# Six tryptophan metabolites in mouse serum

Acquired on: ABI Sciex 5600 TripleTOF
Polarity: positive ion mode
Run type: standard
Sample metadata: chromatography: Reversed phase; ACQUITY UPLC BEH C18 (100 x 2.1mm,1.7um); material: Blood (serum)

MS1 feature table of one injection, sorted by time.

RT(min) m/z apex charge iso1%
16.71 849.575 2.6e3 - -
16.71 819.061 2.4e3 - -
16.71 884.483 2.1e3 - -
16.71 870.550 2.0e3 - -
16.71 727.567 1.9e3 - -
16.71 869.539 1.6e3 - -
16.75 829.556 3.1e4 - -
16.75 804.010 5.0e3 - -
16.75 835.033 4.0e3 - -
16.75 824.532 3.1e3 - -
16.75 758.649 1.5e3 - -
16.79 805.051 3.2e3 - -
16.79 812.613 2.6e3 - -
16.79 788.604 1.9e3 - -
16.79 410.759 1.7e3 - -
16.79 839.538 1.7e3 - -
16.83 801.551 3.5e3 - -
16.83 818.056 2.8e3 - -
16.83 928.481 2.7e3 - -
16.83 802.577 2.7e3 - -
16.83 838.550 2.5e3 - -
16.83 720.563 2.0e3 - -
16.87 812.601 3.4e3 - -
16.87 826.537 3.0e3 - -
16.87 836.041 2.2e3 - -
16.87 910.506 2.0e3 - -
16.91 803.997 5.4e3 - -
16.91 706.540 5.2e3 - -
16.91 835.599 4.9e3 1 66
16.91 746.580 3.0e3 - -
16.91 904.485 2.0e3 - -
16.91 930.576 2.0e3 - -
16.91 816.547 1.8e3 - -
16.95 793.593 8.8e3 - -
16.95 414.773 3.8e3 - -
16.95 762.587 3.5e3 - -
16.95 385.168 3.4e3 - -
16.95 840.576 2.9e3 - -
16.95 583.349 2.6e3 - -
16.95 771.574 2.0e3 - -
16.95 825.046 1.7e3 - -
16.95 406.757 1.6e3 - -
16.99 766.566 8.4e3 - -
16.99 801.541 3.4e3 - -
16.99 778.539 2.2e3 - -
16.99 706.463 1.8e3 - -
16.99 412.276 1.6e3 - -
17.03 860.492 2.5e3 - -
17.03 772.547 2.3e3 - -
17.07 791.570 6.2e3 - -
17.07 438.380 5.7e3 - -
17.07 482.404 4.7e3 - -
17.07 443.334 4.6e3 - -
17.07 399.308 4.0e3 - -
17.07 855.572 3.6e3 1 82
17.07 394.353 3.5e3 - -
17.07 813.539 2.3e3 - -
17.07 391.774 2.2e3 - -
17.07 795.057 2.1e3 - -
17.07 743.575 2.1e3 - -
17.07 707.552 2.1e3 - -
17.07 894.612 2.0e3 - -
17.07 842.586 2.0e3 - -
17.07 819.567 1.7e3 - -
17.07 845.029 1.6e3 2 151
17.11 810.535 4.5e3 2 99
17.11 807.069 3.4e3 - -
17.11 805.008 3.2e3 - -
17.11 433.250 2.7e3 2 52
17.11 798.589 2.6e3 - -
17.11 407.253 2.5e3 - -
17.11 420.763 2.1e3 - -
17.11 849.562 2.0e3 - -
17.11 591.388 1.8e3 - -
17.11 377.327 1.7e3 - -
17.11 867.522 1.7e3 - -
17.15 846.549 3.1e3 - -
17.15 824.544 2.7e3 - -
17.15 740.523 2.6e3 - -
17.15 755.533 1.6e3 - -
17.19 805.049 3.5e3 2 65
17.19 850.575 3.1e3 - -
17.19 789.551 3.0e3 - -
17.23 785.589 9.8e4 - -
17.23 832.586 5.4e4 1 58
17.23 792.589 1.4e4 - -
17.23 854.566 5.6e3 - -
17.23 800.581 5.2e3 - -
17.23 794.059 4.3e3 - -
17.23 848.553 3.4e3 - -
17.23 439.382 2.6e3 - -
17.23 839.556 2.2e3 - -
17.23 415.776 2.0e3 - -
17.27 823.560 5.3e3 - -
17.27 844.541 3.3e3 - -
17.27 816.585 3.1e3 1 66
17.27 838.563 1.9e3 - -
17.27 875.582 1.7e3 - -
17.31 787.596 7.0e3 - -
17.31 849.544 3.6e3 - -
